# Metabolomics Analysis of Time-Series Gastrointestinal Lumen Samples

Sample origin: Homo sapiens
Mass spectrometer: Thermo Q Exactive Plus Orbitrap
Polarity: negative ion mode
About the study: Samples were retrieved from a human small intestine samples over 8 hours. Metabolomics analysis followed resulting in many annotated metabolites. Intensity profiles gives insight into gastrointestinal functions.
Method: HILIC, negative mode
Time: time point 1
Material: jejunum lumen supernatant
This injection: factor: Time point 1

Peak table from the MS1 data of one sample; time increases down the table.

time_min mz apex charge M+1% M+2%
1.93 159.0546 5.2e4 - - -
1.94 92.9263 2.3e5 - - -
1.94 335.0757 1.6e5 - - -
1.94 134.8928 1.5e5 - - -
1.95 101.9320 3.4e5 - - -
1.95 102.9551 8.5e4 - - -
1.96 241.0340 6.5e4 - - -
1.96 84.0074 2.0e5 - - -
1.96 135.0088 5.4e4 - - -
1.97 134.8932 1.2e5 - - -
1.97 96.9583 1.2e5 - - -
1.97 75.0071 9.1e4 - - -
1.98 116.0236 1.1e5 - - -
1.99 173.8272 1.4e5 - - -
1.99 108.9339 8.1e4 - - -
1.99 124.0386 7.4e4 - - -
2.00 65.0129 2.8e5 - - -
2.00 136.8613 2.5e5 - - -
2.00 203.9956 1.1e5 - - -
2.00 98.9051 1.0e5 - - -
2.00 124.0386 7.6e4 - - -
2.00 101.9320 3.2e5 - - -
2.01 173.0438 2.9e5 1 10 -
2.01 94.9233 1.4e5 - - -
2.02 112.9838 5.0e5 - - -
2.02 65.0128 2.1e5 - - -
2.02 84.0074 1.4e5 - - -
2.02 247.0417 6.0e4 - - -
2.03 245.0460 5.5e4 - - -
2.03 215.8752 5.2e4 - - -
2.03 101.9320 3.6e5 - - -
2.03 129.9345 8.4e4 - - -
2.04 147.0281 6.5e4 - - -
2.04 121.0277 6.2e4 - - -
2.04 133.0125 5.2e4 - - -
2.04 331.0654 1.5e5 1 20 -
2.04 321.0366 9.7e4 1 14 30
2.04 180.0319 9.1e4 - - -
2.04 323.0522 5.4e4 - - -
2.04 112.9838 4.8e5 - - -
2.04 117.9173 5.6e4 - - -
2.06 65.0128 2.2e5 - - -
2.06 84.0074 1.7e5 1 4 -
2.07 132.8660 3.9e5 - - -
2.07 134.8928 1.9e5 - - -
2.08 110.9740 2.2e5 - - -
2.08 261.1362 3.4e5 1 12 33
2.09 101.9320 3.8e5 - - -
2.09 140.9843 1.2e5 - - -
2.09 92.9264 1.9e5 - - -
2.10 89.0227 4.6e5 1 4 5
2.10 101.9320 3.7e5 - - -
2.11 65.0128 2.1e5 - - -
2.11 98.9374 1.6e5 - - -
2.11 141.0174 9.5e4 - - -
2.12 279.0707 5.0e5 1 13 3
2.12 132.8660 4.2e5 - - -
2.12 269.0420 2.9e5 1 10 31
2.12 101.0226 8.9e4 - - -
2.12 121.0277 6.5e4 - - -
2.14 101.9320 3.8e5 - - -
2.14 131.0332 2.0e5 1 8 -
2.14 112.9838 4.6e5 - - -
2.15 112.9698 6.9e4 - - -
2.15 65.0128 2.0e5 - - -
2.15 219.0165 1.2e5 - - -
2.16 171.0104 3.6e5 - - -
2.16 219.0858 1.6e5 1 11 -
2.16 84.0074 1.8e5 1 3 -
2.16 119.9452 1.0e5 - - -
2.16 116.9191 1.9e5 1 9 -
2.16 183.0049 6.6e4 - - -
2.17 132.8660 4.7e5 - - -
2.17 96.9583 1.1e5 - - -
2.17 197.0206 1.1e5 - - -
2.17 98.9374 1.5e5 - - -
2.17 121.9422 5.8e4 - - -
2.18 147.0281 8.4e4 - - -
2.18 216.8793 7.0e4 - - -
2.19 132.8660 4.7e5 - - -
2.19 196.8514 2.8e5 - - -
2.19 194.8540 2.7e5 - - -
2.19 187.8593 2.6e5 - - -
2.19 189.8561 1.3e5 - - -
2.19 198.8490 1.2e5 - - -
2.19 218.8747 5.7e4 - - -
2.19 112.9838 2.8e5 - - -
2.19 155.8638 1.2e5 - - -
2.20 168.8853 6.7e4 - - -
2.20 208.0528 5.3e4 - - -
2.21 195.9516 1.7e5 - - -
2.22 145.0488 4.4e5 1 7 -
2.22 98.9374 1.4e5 - - -
2.22 296.0607 1.1e5 - - -
2.22 119.9058 9.3e4 - - -
2.22 222.8283 5.1e4 - - -
2.22 136.8898 3.2e5 - - -
2.22 398.0707 9.1e4 - - -
2.22 245.9013 8.5e4 - - -
2.22 202.9273 6.8e4 - - -
2.22 364.1011 6.6e4 - - -
2.23 193.0337 3.1e5 - - -
2.23 188.9022 1.1e5 - - -
2.23 132.8984 6.9e4 - - -
2.23 283.0227 2.2e5 1 7 -
2.23 247.8910 2.1e5 - - -
2.23 129.0175 1.7e5 - - -
2.24 195.9043 2.8e5 - - -
2.24 159.8850 2.7e5 - - -
2.25 186.9041 2.6e5 - - -
2.25 116.0236 1.2e5 - - -
2.26 265.9107 3.0e5 - - -
2.26 231.9416 2.3e5 - - -
2.26 336.8773 1.3e5 - - -
2.26 124.9822 1.1e5 - - -
2.26 159.9174 1.0e5 - - -
2.26 194.9042 9.1e4 - - -
2.26 282.9006 6.7e4 - - -
2.26 174.0139 5.3e4 - - -
2.26 163.9104 5.3e4 - - -
2.26 273.8819 5.0e4 - - -
2.26 210.0239 1.4e5 - - -
2.26 249.8902 7.7e4 - - -
2.27 89.0227 3.6e5 - - -
2.27 62.9837 2.7e5 - - -
2.27 162.9120 1.9e5 - - -
2.27 96.9583 1.6e5 - - -
2.27 244.8955 1.2e5 - - -
2.27 62.9908 9.4e4 - - -
2.28 63.9909 5.1e5 - - -
2.28 239.9022 1.3e5 - - -
2.29 240.9006 4.6e5 - - -
2.29 162.9381 7.4e4 - - -
2.29 246.8937 6.3e4 - - -
2.29 180.0319 8.0e4 - - -
2.29 224.9072 6.5e4 - - -
2.29 167.0445 5.7e4 - - -
2.29 213.9150 5.1e4 - - -
2.30 135.8930 1.3e5 - - -
2.30 225.8684 1.3e5 - - -
2.30 350.0710 1.1e5 - - -
2.30 207.9170 6.0e4 - - -
2.31 204.9304 1.6e5 - - -
2.31 309.8586 1.1e5 - - -
2.31 163.8956 7.7e4 - - -
2.31 316.9193 8.7e4 - - -
2.31 249.8474 6.3e4 - - -
2.32 101.9320 3.1e5 - - -
2.32 226.9076 7.5e4 - - -
2.33 89.0227 3.6e5 - - -
2.33 131.0331 2.4e5 - - -
2.33 249.9202 9.4e4 1 21 -
2.33 201.9045 6.9e4 - - -
2.34 65.0128 3.1e5 - - -
2.34 214.8784 5.1e5 1 4 30
2.34 112.9838 2.6e5 - - -
2.34 282.8396 7.4e4 - - -
2.34 131.0331 2.2e5 1 9 -
2.35 153.8668 1.7e5 - - -
2.35 198.8491 1.0e5 - - -
2.36 132.8660 4.6e5 - - -
2.36 194.8540 2.9e5 - - -
2.36 196.8515 2.7e5 - - -
2.36 208.0528 7.2e4 - - -
2.36 218.8749 5.8e4 - - -
2.37 187.8593 2.8e5 - - -
2.38 119.9452 1.6e5 - - -
2.38 189.8561 1.5e5 - - -
2.38 197.0206 9.6e4 - - -
2.38 216.8792 7.1e4 - - -
2.38 188.0184 5.4e4 - - -
2.39 89.0227 5.3e5 1 4 -
2.39 132.8660 4.7e5 - - -
2.39 134.8928 2.5e5 - - -
2.39 115.0019 9.9e4 - - -
2.39 111.0070 7.1e4 - - -
2.40 71.0122 1.4e5 - - -
2.40 210.0240 1.3e5 - - -
2.40 219.0495 2.0e5 - - -
2.40 119.9452 1.9e5 - - -
2.40 229.9508 5.6e4 - - -
2.41 65.0128 3.2e5 1 5 -
2.41 215.0156 6.2e4 - - -
2.41 112.9838 4.4e5 - - -
2.41 87.0070 1.2e5 - - -
2.42 129.0175 3.4e5 - - -
2.42 111.0070 8.8e4 - - -
2.42 121.9422 7.0e4 - - -
2.42 173.0246 1.1e5 - - -
2.42 116.9191 1.9e5 - - -
2.43 185.0019 3.8e5 - - -
2.43 111.0070 6.8e4 - - -
2.43 75.0071 9.2e4 - - -
2.43 101.0227 8.5e4 - - -
2.44 84.0074 1.5e5 1 4 -
2.44 184.0087 5.7e4 - - -
2.46 171.0104 1.8e5 - - -
2.46 84.0074 1.7e5 - - -
2.46 119.9452 1.7e5 - - -
2.46 89.0228 3.1e5 - - -
2.46 131.0331 9.0e4 - - -
2.47 65.0128 2.3e5 - - -
2.47 132.8660 4.8e5 - - -
2.47 92.9262 1.4e5 - - -
2.48 134.8928 1.8e5 - - -
2.48 102.9550 7.2e4 - - -
2.49 92.9262 1.7e5 - - -
2.49 132.8660 5.2e5 - - -
2.49 100.9349 6.8e4 - - -
2.50 101.9320 3.9e5 - - -
2.50 98.9374 1.7e5 - - -
2.50 94.9233 1.2e5 - - -
2.50 187.0403 1.0e5 - - -
2.50 97.0278 6.9e4 - - -
2.50 131.0332 3.6e5 - - -
2.50 65.0128 2.5e5 - - -
2.50 85.0278 1.0e5 - - -
2.50 265.0179 9.2e4 - - -
2.51 197.0206 5.1e5 1 7 33
2.51 189.0358 6.8e4 - - -
2.51 75.0071 8.1e4 - - -
2.52 112.9838 4.6e5 - - -
2.52 121.0277 7.0e4 - - -
2.52 65.0128 2.2e5 - - -
2.52 117.9173 5.3e4 - - -
2.52 166.0492 5.7e4 - - -
2.53 101.9320 3.7e5 - - -
2.53 134.8928 1.7e5 - - -
2.55 129.9345 9.1e4 - - -
2.55 92.9262 1.9e5 - - -
2.55 116.0236 1.1e5 - - -
2.55 84.0074 1.8e5 - - -
2.57 96.9583 9.5e4 - - -
2.57 214.1309 5.7e4 - - -
2.57 92.9262 1.7e5 - - -
2.58 65.0128 2.3e5 - - -
2.58 135.0088 5.7e4 - - -
2.59 111.0182 1.0e5 - - -
2.59 92.9263 1.9e5 - - -
2.59 99.0070 7.1e4 - - -
2.60 101.9320 3.6e5 - - -
2.61 132.8660 4.9e5 - - -
2.61 111.0182 8.0e4 - - -
2.61 134.8928 1.5e5 - - -
2.62 119.9452 1.1e5 - - -
2.62 92.9263 1.9e5 - - -
2.63 211.0177 9.6e4 - - -
2.63 132.8660 4.5e5 - - -
2.63 65.0129 2.3e5 - - -
2.63 96.9583 1.1e5 - - -
2.64 209.0207 3.0e5 - - -
2.64 84.0074 2.0e5 - - -
2.64 132.8660 4.7e5 - - -
2.64 101.9320 3.6e5 - - -
2.64 75.0071 8.2e4 - - -
2.65 92.9263 2.1e5 - - -
2.65 134.8928 1.6e5 - - -
2.66 65.0129 2.4e5 - - -
2.67 132.8661 4.6e5 - - -
2.67 101.9320 3.6e5 - - -
2.68 134.8929 1.6e5 - - -
2.69 132.8661 4.7e5 - - -
2.69 65.0129 2.1e5 - - -
2.70 101.9320 3.4e5 - - -
2.70 100.9341 6.7e4 - - -
2.70 137.0339 6.3e4 1 13 -
2.70 135.0088 5.8e4 - - -
2.72 92.9263 1.9e5 - - -
2.72 75.0071 8.8e4 - - -
2.76 65.0129 2.4e5 - - -
2.76 265.0552 1.5e5 1 14 -
2.76 116.0236 1.2e5 - - -
2.76 92.9263 2.0e5 - - -
2.76 112.9838 4.6e5 - - -
2.76 134.8928 1.4e5 - - -
2.77 255.0264 9.1e4 - - -
2.77 84.0074 1.6e5 - - -
2.77 213.8782 1.2e5 - - -
2.77 119.9452 9.5e4 - - -
2.77 87.0070 8.3e4 - - -
2.78 92.9263 2.1e5 - - -
2.78 101.9320 3.7e5 - - -
2.79 65.0129 2.5e5 - - -
2.79 96.9584 1.1e5 - - -
2.79 215.8752 5.4e4 - - -
2.81 94.9233 1.5e5 - - -
2.81 131.0332 2.9e5 - - -
2.81 65.0129 2.1e5 - - -
2.83 65.0129 2.6e5 1 4 -
2.84 87.0070 8.5e4 - - -
2.84 112.9839 4.5e5 - - -
2.84 219.0494 1.9e5 1 13 -
2.84 209.0207 1.1e5 - - -
2.85 101.9320 3.4e5 - - -
2.85 92.9263 2.0e5 - - -
2.86 89.0034 6.4e4 - - -
2.86 84.0074 1.6e5 - - -
2.86 138.9858 5.9e4 - - -
2.86 105.0155 5.3e4 - - -
2.86 65.0129 3.1e5 - - -
2.86 135.0088 7.0e4 - - -
2.87 116.0236 1.2e5 - - -
2.88 131.0332 3.7e5 - - -
2.88 65.0129 2.2e5 - - -
2.89 92.9263 1.9e5 - - -
2.90 101.9320 4.7e5 - - -
2.90 171.8298 4.3e5 - - -
2.90 92.9263 2.2e5 - - -
2.90 221.9014 2.2e5 - - -
2.90 177.9113 8.7e4 - - -
2.91 129.9950 1.4e5 - - -
2.91 141.0174 9.3e4 - - -
2.91 317.8287 8.6e4 - - -
2.91 185.9609 8.0e4 - - -
2.91 87.0434 7.0e4 - - -
2.91 219.8439 6.0e4 - - -
2.92 157.9659 9.8e4 - - -
2.92 195.0121 2.0e5 - - -
2.92 134.8929 1.6e5 - - -
2.92 183.0049 1.6e5 - - -
2.92 118.9224 8.4e4 - - -
2.92 247.9980 7.8e4 - - -
2.93 173.9609 3.1e5 - - -
2.93 232.9301 1.7e5 - - -
2.93 133.0125 1.4e5 - - -
2.93 102.9302 1.4e5 - - -
2.93 140.9843 1.3e5 - - -
2.93 197.0079 1.1e5 - - -
2.93 256.0039 1.0e5 - - -
2.93 130.0492 9.3e4 - - -
2.93 98.9051 9.0e4 - - -
2.93 68.9941 8.1e4 - - -
2.93 114.9323 7.0e4 - - -
2.93 187.9402 5.3e5 - - -
2.93 119.0304 3.1e5 1 5 32
2.93 193.0338 1.8e5 - - -
2.93 315.8317 1.3e5 - - -
2.93 233.0401 1.1e5 - - -
2.93 113.0227 1.0e5 - - -
2.93 229.9358 9.4e4 - - -
2.93 216.9601 9.1e4 - - -
2.93 223.8985 6.9e4 - - -
2.93 115.0383 5.3e4 - - -
2.93 269.0170 5.3e4 - - -
2.93 188.9400 5.3e4 - - -
2.94 165.0176 2.6e5 - - -
2.94 87.0070 1.5e5 - - -
2.94 117.9269 1.4e5 - - -
2.94 265.1467 1.1e5 1 15 -
2.94 118.0340 7.6e4 - - -
2.94 72.9914 6.4e4 - - -
2.94 165.0358 5.8e4 - - -
2.94 213.0138 5.5e4 - - -
2.94 101.9320 4.9e5 - - -
2.94 75.0071 1.0e5 - - -
2.94 235.9072 5.8e4 - - -
2.95 84.0074 2.8e5 - - -
2.95 65.0129 2.5e5 - - -
2.95 85.0026 1.0e5 - - -
2.95 103.0383 6.7e4 - - -
2.95 196.0235 6.3e4 - - -
2.95 98.9374 2.0e5 - - -
2.95 191.0545 1.6e5 1 10 -
2.95 102.9551 1.1e5 - - -
2.96 96.9584 1.3e5 - - -
2.96 140.9842 1.3e5 - - -
2.96 115.0131 6.9e4 - - -
2.96 108.9339 5.4e4 - - -
2.96 84.0074 2.2e5 - - -
2.96 129.9345 1.6e5 - - -
2.96 99.9240 1.8e5 - - -
2.97 146.9949 5.6e4 - - -
2.97 325.0492 3.0e5 1 16 -
2.97 134.8928 2.8e5 - - -
2.97 173.9245 2.2e5 - - -
2.97 324.0557 1.4e5 - - -
2.97 113.9245 1.0e5 - - -
2.97 111.0052 8.4e4 - - -
2.97 171.9452 6.5e4 - - -
2.98 142.9272 6.5e4 - - -
2.98 101.9320 4.7e5 - - -
2.98 255.8208 4.1e5 - - -
2.99 257.8179 4.0e5 - - -
2.99 173.8272 1.1e5 - - -
2.99 142.9771 6.4e4 - - -
2.99 259.8149 1.5e5 - - -
2.99 174.9625 9.4e4 - - -
2.99 107.0111 6.6e4 - - -
2.99 100.9342 6.4e4 - - -
2.99 161.9337 5.3e4 - - -
2.99 133.0126 7.8e4 - - -
2.99 138.9858 7.5e4 - - -
2.99 109.0068 5.2e4 - - -
3.00 119.9058 8.5e4 - - -
3.00 177.9014 8.2e4 - - -
3.00 215.0546 5.2e4 - - -
3.00 160.9338 4.0e5 - - -
3.00 116.9191 2.1e5 - - -
3.00 159.9374 9.9e4 - - -
3.01 92.9263 1.8e5 - - -
